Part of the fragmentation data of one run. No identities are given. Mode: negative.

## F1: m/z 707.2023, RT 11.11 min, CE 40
78.9578 = 10
110.9844 = 8
112.9841 = 43
167.0098 = 14
180.9717 = 8
220.0675 = 8
220.0938 = 17
267.2326 = 100
435.2512 = 27
503.2374 = 43

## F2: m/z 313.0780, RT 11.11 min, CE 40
74.9896 = 27
91.0209 = 100
93.0000 = 7
115.9194 = 11
117.9010 = 6
152.9955 = 10
217.7625 = 44
217.7893 = 26
252.9891 = 9
292.9827 = 9

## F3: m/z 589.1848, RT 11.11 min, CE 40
112.9844 = 100
115.9193 = 6
116.9272 = 11
130.9429 = 4
180.9721 = 16
248.9599 = 46
316.9473 = 25
384.9344 = 3

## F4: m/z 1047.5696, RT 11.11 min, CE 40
78.9577 = 68
96.9683 = 6
112.9842 = 16
152.9946 = 100
248.9594 = 5
267.2328 = 95
267.2657 = 4
268.2365 = 7
560.3026 = 7
1047.5671 = 55

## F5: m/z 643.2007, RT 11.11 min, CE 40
78.9578 = 23
102.9555 = 45
112.9845 = 19
116.9276 = 32
223.0025 = 29
281.2480 = 100
361.0056 = 16
449.2686 = 23
507.2261 = 38
530.4759 = 16

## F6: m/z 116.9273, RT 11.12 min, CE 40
99.9245 = 18
100.9246 = 4
101.9228 = 1
116.9276 = 100

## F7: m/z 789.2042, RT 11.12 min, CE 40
78.9578 = 10
110.9843 = 6
112.9843 = 54
167.0098 = 17
174.9544 = 5
180.9726 = 5
248.9601 = 12
281.2484 = 100
449.2658 = 28
517.2535 = 31

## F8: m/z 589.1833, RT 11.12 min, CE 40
112.9844 = 100
115.9193 = 6
116.9273 = 10
130.9432 = 4
180.9721 = 16
248.9601 = 52
316.9474 = 25
384.9346 = 3

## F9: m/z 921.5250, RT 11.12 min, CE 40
78.9577 = 17
110.9840 = 13
112.9845 = 3
152.9951 = 6
167.0099 = 8
174.9553 = 3
185.0216 = 3
281.2481 = 100
449.2670 = 69
921.5339 = 6

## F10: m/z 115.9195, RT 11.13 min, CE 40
99.9246 = 29
100.9248 = 2
115.9197 = 100

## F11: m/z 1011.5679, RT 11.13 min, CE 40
78.9578 = 62
96.9683 = 7
115.9197 = 7
130.9427 = 6
152.9948 = 100
253.2171 = 32
267.2329 = 30
546.2834 = 14
560.3021 = 11
1011.5702 = 30

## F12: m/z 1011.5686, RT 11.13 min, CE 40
78.9578 = 66
96.9683 = 9
115.9197 = 6
130.9431 = 6
152.9948 = 100
253.2167 = 28
267.2326 = 29
546.2853 = 12
560.3032 = 12
1011.5687 = 30

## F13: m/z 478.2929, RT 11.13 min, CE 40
61.0814 = 13
63.0585 = 13
78.9577 = 39
152.9944 = 24
206.8975 = 51
253.2175 = 54
267.2315 = 100
274.8854 = 43
281.2481 = 97
478.2974 = 69

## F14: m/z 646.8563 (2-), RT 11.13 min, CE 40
102.9555 = 100
112.9843 = 46
152.9943 = 51
167.0108 = 10
238.9306 = 36
267.2332 = 12
306.9185 = 48
374.9081 = 27
449.2682 = 20
601.2132 = 12

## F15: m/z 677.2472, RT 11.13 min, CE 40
78.9577 = 14
112.9844 = 7
205.1589 = 12
262.9492 = 6
447.7442 = 6
457.2532 = 8
473.2811 = 100
474.2872 = 10
541.1848 = 6
541.2728 = 23

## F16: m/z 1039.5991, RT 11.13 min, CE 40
78.9577 = 83
96.9681 = 9
112.9841 = 7
152.9946 = 100
267.2326 = 79
268.2361 = 6
473.2849 = 8
474.2846 = 7
1007.5756 = 45
1008.5844 = 8

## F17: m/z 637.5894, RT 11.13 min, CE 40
78.9577 = 100
110.9741 = 20
152.9945 = 84
267.2318 = 37

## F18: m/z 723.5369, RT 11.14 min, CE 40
78.9579 = 11
100.9324 = 26
112.9844 = 36
115.9193 = 100
130.9427 = 42
224.8142 = 9
281.2507 = 14
282.2503 = 8
283.2551 = 8
451.2790 = 8

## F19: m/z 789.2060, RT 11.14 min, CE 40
78.9577 = 12
110.9841 = 8
112.9843 = 68
167.0098 = 23
234.9977 = 6
248.9600 = 9
281.2482 = 100
449.2678 = 32
517.2548 = 45
585.2355 = 8

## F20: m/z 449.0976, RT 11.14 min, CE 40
78.9577 = 10
110.9839 = 7
152.9945 = 4
167.0103 = 10
185.0208 = 2
281.2483 = 100

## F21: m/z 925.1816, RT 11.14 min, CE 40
112.9841 = 100
115.9196 = 12
167.0109 = 13
248.9602 = 27
281.2482 = 89
446.9286 = 12
449.2725 = 16
517.2502 = 39
653.2286 = 15
694.2755 = 12

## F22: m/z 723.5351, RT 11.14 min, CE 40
78.9578 = 11
100.9325 = 23
112.9843 = 21
115.9193 = 100
130.9430 = 43
248.9604 = 11
281.2505 = 12
283.2565 = 10
519.2636 = 8
694.1670 = 9

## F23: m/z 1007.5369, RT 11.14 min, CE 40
78.9578 = 60
96.9686 = 6
112.9847 = 6
152.9946 = 100
171.0054 = 4
227.2009 = 31
267.2327 = 50
268.2372 = 4
520.2695 = 4
1007.5381 = 46

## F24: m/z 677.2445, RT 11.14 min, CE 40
78.9578 = 18
115.9195 = 8
152.9948 = 11
205.1589 = 10
217.8170 = 35
217.8441 = 35
340.7692 = 7
457.2503 = 10
473.2820 = 100
541.2681 = 17

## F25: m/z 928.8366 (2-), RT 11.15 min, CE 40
152.9947 = 12
180.9717 = 39
248.9596 = 100
267.2328 = 18
316.9461 = 49
384.9340 = 77
452.9228 = 81
520.9096 = 74
588.8944 = 35
656.8870 = 16

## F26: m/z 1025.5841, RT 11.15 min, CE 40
78.9578 = 66
96.9684 = 7
152.9947 = 100
221.1710 = 3
267.2327 = 54
268.2363 = 3
421.2357 = 3
560.2990 = 27
603.3367 = 3
1025.5859 = 28

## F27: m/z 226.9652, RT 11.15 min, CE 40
70.9977 = 8
86.9927 = 11
102.9875 = 14
114.9874 = 18
130.9824 = 90
131.9830 = 5
142.9910 = 11
158.9774 = 100
162.9974 = 5
221.8000 = 16

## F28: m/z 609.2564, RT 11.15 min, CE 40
78.9578 = 11
152.9949 = 11
205.1588 = 10
232.7910 = 5
297.2920 = 8
325.3205 = 7
473.2816 = 100
474.2872 = 7
541.2713 = 10
563.5555 = 19

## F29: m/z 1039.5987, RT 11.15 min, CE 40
78.9578 = 85
96.9686 = 9
112.9844 = 7
152.9946 = 100
267.2328 = 82
281.2483 = 8
473.2823 = 7
474.2849 = 7
1007.5776 = 46
1039.6093 = 7

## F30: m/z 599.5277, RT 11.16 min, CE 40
78.9578 = 31
102.9474 = 20
112.9846 = 27
146.9374 = 25
152.9945 = 25
227.2014 = 35
267.2323 = 100
395.2214 = 18
464.2745 = 57
532.2661 = 16

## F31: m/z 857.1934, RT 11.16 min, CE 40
78.9579 = 11
112.9843 = 99
167.0111 = 15
180.9723 = 14
248.9604 = 26
281.2478 = 100
449.2690 = 22
517.2523 = 40
607.2309 = 12
694.4609 = 11

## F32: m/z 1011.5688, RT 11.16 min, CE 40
78.9577 = 72
96.9684 = 5
112.9846 = 4
115.9196 = 5
152.9947 = 100
253.2173 = 37
267.2324 = 34
546.2829 = 17
560.3029 = 10
1011.5696 = 35

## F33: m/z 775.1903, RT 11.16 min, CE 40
61.9991 = 8
78.9577 = 15
81.0604 = 9
112.9843 = 62
152.9943 = 9
187.1980 = 9
267.2320 = 100
267.2625 = 13
435.2523 = 29
503.2422 = 37

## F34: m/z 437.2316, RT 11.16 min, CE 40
78.9578 = 18
110.9837 = 12
164.9263 = 7
167.0102 = 8
168.0138 = 3
185.0212 = 4
267.2323 = 57
268.2360 = 54
269.2108 = 16
269.2393 = 100

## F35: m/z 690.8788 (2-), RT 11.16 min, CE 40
112.9843 = 53
115.9185 = 10
217.7334 = 100
248.9596 = 16
255.2328 = 62
303.4604 = 9
316.9459 = 9
884.5347 = 8
909.7972 = 8
1075.6760 = 8

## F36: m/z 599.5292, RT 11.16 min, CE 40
78.9578 = 25
112.9842 = 15
146.9371 = 17
152.9942 = 20
227.2004 = 51
267.2331 = 100
279.2324 = 12
395.2207 = 26
464.2759 = 43
532.2681 = 13

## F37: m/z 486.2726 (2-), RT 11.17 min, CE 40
78.9576 = 42
152.9946 = 79
218.2772 = 36
218.3148 = 43
224.8155 = 23
227.2008 = 100
255.2319 = 80
486.2765 = 24
717.3137 = 27
849.8085 = 22

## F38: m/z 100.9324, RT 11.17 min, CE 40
61.9476 = 1
72.8979 = 1
76.1110 = 1
85.9996 = 3
100.9322 = 100

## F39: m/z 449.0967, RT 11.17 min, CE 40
78.9578 = 11
110.9839 = 7
152.9948 = 4
167.0105 = 10
185.0207 = 2
218.1831 = 2
281.2484 = 100
282.2519 = 2

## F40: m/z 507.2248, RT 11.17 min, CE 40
78.9577 = 24
110.9840 = 12
152.9950 = 11
167.0101 = 9
218.2206 = 40
255.2314 = 5
267.2346 = 10
281.2482 = 100
449.2679 = 38
507.2238 = 43

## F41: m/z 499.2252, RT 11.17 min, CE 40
78.9577 = 42
112.9843 = 81
152.9944 = 67
158.9774 = 56
217.8517 = 48
226.9656 = 42
227.2012 = 100
267.2325 = 87
295.2634 = 76
363.2513 = 91

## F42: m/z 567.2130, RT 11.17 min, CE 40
112.9843 = 100
114.9874 = 11
130.9825 = 16
152.9945 = 10
158.9775 = 45
180.9720 = 9
226.9645 = 27
294.9522 = 13
295.2632 = 54
363.2516 = 55

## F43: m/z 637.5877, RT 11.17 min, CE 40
78.9577 = 100
152.9946 = 78
424.3208 = 23
592.7048 = 23

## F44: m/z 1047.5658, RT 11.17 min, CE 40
78.9578 = 62
96.9684 = 6
112.9842 = 11
152.9947 = 100
248.9594 = 3
267.2327 = 91
268.2362 = 4
292.0583 = 3
560.2999 = 7
1047.5675 = 50

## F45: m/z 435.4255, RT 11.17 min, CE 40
78.9578 = 7
110.9840 = 5
167.0106 = 7
185.0213 = 2
267.2332 = 100
268.2362 = 6

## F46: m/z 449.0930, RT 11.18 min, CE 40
78.9578 = 10
110.9839 = 7
152.9947 = 4
167.0104 = 9
185.0209 = 3
281.2484 = 100
282.2508 = 2

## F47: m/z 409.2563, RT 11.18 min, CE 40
75.0075 = 100
78.9579 = 20
152.9945 = 26
219.2130 = 60
241.2165 = 26
283.2630 = 33
341.2690 = 34
351.2502 = 14
353.2547 = 14
381.2501 = 14

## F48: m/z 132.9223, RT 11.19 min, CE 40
100.9321 = 5
115.9195 = 100
116.9194 = 9
117.9173 = 6
132.9222 = 11

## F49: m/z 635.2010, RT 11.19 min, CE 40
78.9577 = 26
112.9843 = 100
130.9826 = 16
152.9947 = 15
158.9773 = 38
226.9659 = 16
248.9597 = 15
294.9547 = 12
295.2642 = 46
363.2516 = 52

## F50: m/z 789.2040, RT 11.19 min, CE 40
78.9577 = 21
112.9842 = 69
115.9192 = 10
130.9424 = 13
167.0104 = 18
180.9723 = 9
224.8334 = 10
281.2482 = 100
449.2678 = 35
517.2534 = 59

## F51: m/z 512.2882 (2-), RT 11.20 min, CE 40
78.9577 = 11
152.9946 = 29
253.2168 = 4
267.2326 = 100
268.2353 = 8
387.1736 = 2
512.2877 = 24
603.3389 = 4
757.3444 = 12
758.3464 = 3

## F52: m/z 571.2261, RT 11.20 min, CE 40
78.9577 = 10
110.9837 = 7
112.9845 = 7
167.0100 = 7
185.0203 = 3
267.2326 = 100
268.2364 = 4
435.2509 = 51
436.2554 = 4
503.2375 = 25

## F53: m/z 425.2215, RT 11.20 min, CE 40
78.9577 = 16
99.9249 = 13
116.9274 = 13
118.9650 = 13
227.2014 = 40
228.2041 = 100
255.2317 = 13
257.2391 = 18
395.2132 = 18
425.2159 = 88

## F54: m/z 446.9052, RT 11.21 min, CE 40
83.9662 = 2
112.0166 = 2
118.9649 = 4
130.9656 = 3
146.9599 = 49
174.9550 = 100
242.9428 = 44
242.9683 = 4
310.9320 = 7
393.6769 = 3

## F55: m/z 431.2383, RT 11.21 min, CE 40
73.0526 = 4
112.9842 = 57
114.9874 = 11
130.9821 = 18
158.9774 = 45
226.9656 = 20
289.0459 = 4
295.2639 = 89
327.0219 = 4
363.2513 = 100

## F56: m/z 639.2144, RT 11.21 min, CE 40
78.9580 = 9
110.9842 = 6
112.9842 = 16
167.0107 = 9
218.7819 = 20
267.2327 = 100
268.2372 = 4
335.2224 = 4
435.2508 = 54
503.2386 = 29

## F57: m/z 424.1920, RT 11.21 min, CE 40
78.9577 = 15
99.9246 = 8
115.9191 = 2
116.9270 = 5
140.0104 = 3
196.0374 = 8
227.2009 = 100
255.2329 = 8
256.2358 = 33
398.2115 = 3

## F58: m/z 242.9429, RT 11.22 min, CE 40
118.9649 = 18
146.9600 = 77
160.9755 = 3
174.9551 = 100

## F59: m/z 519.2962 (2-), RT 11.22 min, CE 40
78.9578 = 21
152.9946 = 33
267.2326 = 100
268.2367 = 8
281.2481 = 12
282.2513 = 9
283.2544 = 17
451.2716 = 24
519.2959 = 17
771.3607 = 15

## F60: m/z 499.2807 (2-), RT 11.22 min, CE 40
78.9574 = 18
112.9842 = 79
152.9944 = 39
158.9773 = 40
218.5862 = 20
226.9644 = 21
227.2009 = 67
267.2324 = 53
295.2636 = 100
363.2509 = 95

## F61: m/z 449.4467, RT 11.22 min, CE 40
78.9577 = 11
110.9839 = 8
152.9945 = 3
167.0103 = 10
185.0208 = 2
281.2484 = 100
282.2513 = 6

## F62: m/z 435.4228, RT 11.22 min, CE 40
78.9577 = 7
110.9839 = 6
167.0105 = 6
185.0208 = 3
267.2329 = 100
268.2359 = 5

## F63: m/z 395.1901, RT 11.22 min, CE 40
78.9577 = 6
99.9244 = 2
102.9474 = 10
110.9839 = 5
116.9270 = 4
146.9371 = 4
167.0103 = 5
190.9276 = 3
227.2011 = 100
228.2045 = 3

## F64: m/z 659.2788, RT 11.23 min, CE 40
72.0017 = 7
78.9578 = 16
112.9843 = 23
152.9946 = 22
211.8681 = 7
218.2671 = 61
248.9594 = 7
295.2635 = 100
316.9490 = 9
523.3046 = 74

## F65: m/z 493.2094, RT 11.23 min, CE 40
78.9577 = 40
152.9944 = 44
227.2011 = 59
228.2049 = 37
267.2328 = 100
268.2362 = 49
296.2651 = 16
425.2244 = 15
435.2516 = 16
493.2106 = 19

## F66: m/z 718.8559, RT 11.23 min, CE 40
78.9577 = 7
146.9599 = 32
152.9937 = 6
174.9551 = 100
242.9416 = 28
267.2353 = 6
310.9307 = 33
378.9163 = 24
690.2436 = 6

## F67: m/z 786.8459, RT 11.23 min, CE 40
78.9578 = 8
112.9841 = 9
146.9599 = 41
174.9551 = 100
221.0508 = 39
242.9419 = 21
310.9308 = 20
378.9190 = 35
446.9070 = 14
609.6137 = 9

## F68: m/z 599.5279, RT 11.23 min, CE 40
78.9581 = 29
112.9843 = 19
152.9949 = 20
174.9544 = 16
227.2014 = 37
267.2322 = 100
279.2312 = 15
395.2233 = 26
463.2060 = 20
464.2811 = 46

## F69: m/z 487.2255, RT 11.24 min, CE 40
71.0503 = 6
78.9576 = 7
112.9843 = 88
152.9945 = 10
217.9995 = 63
227.2025 = 9
228.2026 = 7
255.2331 = 9
283.2635 = 80
351.2504 = 100

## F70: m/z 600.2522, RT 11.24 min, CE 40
78.9578 = 23
79.9905 = 5
149.8833 = 5
152.9950 = 20
196.0368 = 9
230.9324 = 5
267.2324 = 100
279.2318 = 13
464.2761 = 56
532.2684 = 15

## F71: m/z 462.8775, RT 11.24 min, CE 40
78.9576 = 17
102.9477 = 6
110.9839 = 9
152.9951 = 6
167.0098 = 6
190.9276 = 19
227.2010 = 100
267.2335 = 53
295.2643 = 21
395.2192 = 51

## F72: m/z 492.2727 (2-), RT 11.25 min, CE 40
78.9577 = 28
152.9948 = 38
219.4233 = 13
227.2010 = 88
256.2374 = 10
267.2326 = 100
295.2637 = 39
424.2476 = 29
492.2768 = 43
717.3158 = 9

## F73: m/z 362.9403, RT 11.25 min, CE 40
102.9875 = 7
114.9873 = 20
130.9824 = 47
152.9949 = 5
158.9774 = 100
159.9787 = 5
218.1466 = 21
226.9656 = 44
227.2008 = 20
295.2638 = 77

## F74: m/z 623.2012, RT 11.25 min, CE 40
78.9578 = 17
112.9842 = 100
152.9948 = 31
180.9718 = 13
218.2696 = 39
248.9602 = 15
283.2638 = 35
351.2519 = 45
419.2409 = 10
487.2260 = 7

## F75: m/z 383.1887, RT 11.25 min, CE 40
99.9244 = 57
100.9324 = 6
110.9746 = 39
115.9195 = 30
116.9271 = 98
178.9477 = 8
178.9629 = 12
218.8991 = 34
355.2708 = 6
383.1891 = 100

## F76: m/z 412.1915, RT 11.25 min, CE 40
99.9244 = 100
115.9194 = 45
116.9271 = 61
207.8992 = 9
218.2202 = 65
218.2470 = 23
252.8957 = 9
283.2633 = 36
386.2119 = 45
412.1923 = 26

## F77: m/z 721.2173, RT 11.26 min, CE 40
50.9382 = 12
78.9579 = 14
110.9841 = 14
112.9842 = 55
160.9348 = 12
167.0094 = 19
174.9545 = 12
281.2478 = 100
449.2684 = 33
517.2576 = 41

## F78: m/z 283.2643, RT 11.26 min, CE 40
283.1737 = 1
283.1873 = 1
283.2644 = 100
283.3236 = 1
283.3376 = 1

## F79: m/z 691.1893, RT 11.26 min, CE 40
112.9843 = 100
147.0640 = 3
180.9720 = 19
248.9594 = 22
255.2335 = 10
283.2643 = 34
316.9479 = 10
351.2502 = 35
419.2407 = 13
487.2287 = 14

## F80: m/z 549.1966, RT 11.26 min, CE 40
78.9577 = 17
118.9652 = 16
146.9598 = 39
174.9551 = 69
217.8664 = 85
253.2168 = 9
267.2317 = 15
385.2204 = 8
413.2216 = 100
481.2077 = 8

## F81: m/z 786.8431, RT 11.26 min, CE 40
78.9579 = 11
146.9603 = 30
174.9550 = 100
224.8182 = 13
242.9432 = 29
280.0387 = 11
310.9306 = 19
378.9188 = 41
446.9063 = 18
590.5303 = 10

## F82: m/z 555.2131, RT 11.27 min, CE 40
78.9577 = 2
112.9843 = 100
180.9720 = 11
248.9597 = 7
267.2333 = 3
283.2638 = 49
351.2511 = 56
351.3015 = 2
419.2387 = 8

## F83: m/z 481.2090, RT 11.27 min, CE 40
78.9578 = 5
118.9651 = 13
146.9601 = 35
152.9946 = 11
160.9760 = 7
174.9550 = 38
253.2174 = 51
383.2136 = 15
385.2277 = 5
413.2217 = 100

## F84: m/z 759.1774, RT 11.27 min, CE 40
112.9843 = 100
180.9718 = 12
248.9596 = 35
255.2301 = 4
283.2643 = 28
316.9464 = 10
351.2510 = 30
419.2385 = 11
487.2236 = 17
555.2139 = 6

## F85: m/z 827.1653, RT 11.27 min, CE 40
112.9843 = 100
180.9719 = 14
248.9598 = 34
283.2640 = 25
316.9478 = 22
351.2516 = 23
419.2382 = 6
466.7511 = 5
487.2236 = 25
635.0730 = 5

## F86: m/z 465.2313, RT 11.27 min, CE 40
78.9577 = 17
130.9822 = 5
158.9769 = 7
196.0375 = 5
267.2331 = 31
268.2362 = 100
283.2639 = 4
341.2551 = 5
369.2490 = 10
397.2433 = 21

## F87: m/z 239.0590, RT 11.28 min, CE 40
74.9895 = 8
91.0211 = 9
92.9996 = 2
102.9555 = 60
112.9842 = 6
149.0085 = 4
206.9960 = 2
217.7884 = 19
223.0277 = 100
224.0286 = 5

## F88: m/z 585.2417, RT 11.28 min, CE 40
78.9578 = 13
110.9838 = 6
112.9846 = 7
152.9941 = 5
167.0104 = 11
185.0228 = 5
281.2481 = 100
449.2669 = 48
450.2693 = 4
517.2544 = 23

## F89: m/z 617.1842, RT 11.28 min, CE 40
115.9192 = 7
118.9649 = 13
146.9601 = 48
152.9939 = 6
160.9755 = 6
174.9551 = 77
242.9433 = 22
267.2333 = 8
413.2214 = 100
481.2062 = 27

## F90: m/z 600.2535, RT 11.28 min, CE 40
78.9579 = 36
152.9947 = 38
217.7565 = 15
224.8163 = 13
267.2327 = 100
279.2344 = 22
369.2490 = 14
397.2470 = 21
464.2776 = 56
532.2608 = 20

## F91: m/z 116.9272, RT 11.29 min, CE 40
99.9245 = 19
100.9246 = 4
116.9276 = 100

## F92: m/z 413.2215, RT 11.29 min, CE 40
118.9650 = 11
146.9601 = 10
160.9760 = 10
172.9751 = 5
217.7680 = 12
283.2645 = 6
381.1964 = 10
383.2105 = 17
385.2270 = 5
413.2216 = 100

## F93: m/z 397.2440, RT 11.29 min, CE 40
90.9322 = 8
115.9193 = 6
146.9219 = 6
192.9282 = 8
229.2075 = 9
283.2638 = 19
339.2374 = 10
341.2542 = 36
369.2495 = 41
397.2440 = 100

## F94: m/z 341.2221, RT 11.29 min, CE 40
75.9280 = 6
142.1189 = 6
184.1195 = 6
216.9886 = 17
218.1697 = 14
218.1952 = 65
280.9832 = 9
283.2635 = 30
341.2222 = 100

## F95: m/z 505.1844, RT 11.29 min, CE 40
78.9579 = 33
100.9323 = 22
115.9193 = 100
130.9428 = 62
152.9948 = 34
164.9260 = 27
253.2162 = 41
267.2327 = 88
269.2386 = 44
437.2596 = 58

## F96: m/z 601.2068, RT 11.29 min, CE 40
78.9576 = 26
130.9823 = 55
152.9939 = 29
158.9775 = 78
226.9662 = 22
268.2352 = 25
341.2507 = 18
369.2496 = 43
397.2427 = 100
465.2317 = 46

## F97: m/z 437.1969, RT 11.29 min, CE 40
78.9579 = 21
100.9324 = 12
115.9193 = 32
130.9429 = 33
167.0103 = 9
220.0957 = 9
267.2328 = 52
268.2361 = 37
269.2105 = 19
269.2411 = 100

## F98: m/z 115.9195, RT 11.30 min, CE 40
99.9246 = 30
100.9245 = 2
115.9196 = 100

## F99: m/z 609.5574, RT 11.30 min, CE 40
51.9577 = 31
78.9578 = 100
152.9946 = 82
196.2178 = 31
205.1576 = 30
473.2844 = 95
579.6564 = 35

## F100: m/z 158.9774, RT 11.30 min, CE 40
70.9976 = 8
86.9925 = 14
99.9245 = 2
102.9875 = 36
114.9874 = 9
115.9195 = 3
130.9825 = 100
131.9832 = 5
144.9980 = 3
158.9770 = 7

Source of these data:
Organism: Edwardsiella tarda
Mass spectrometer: Agilent 6470A
Treatment: control (no arginine)
Medium: M9 minimal medium
Strain: ATCC 15947
Material: Bacterial cells
Time: 5 h
This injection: sample source: Wild-type
Dataset: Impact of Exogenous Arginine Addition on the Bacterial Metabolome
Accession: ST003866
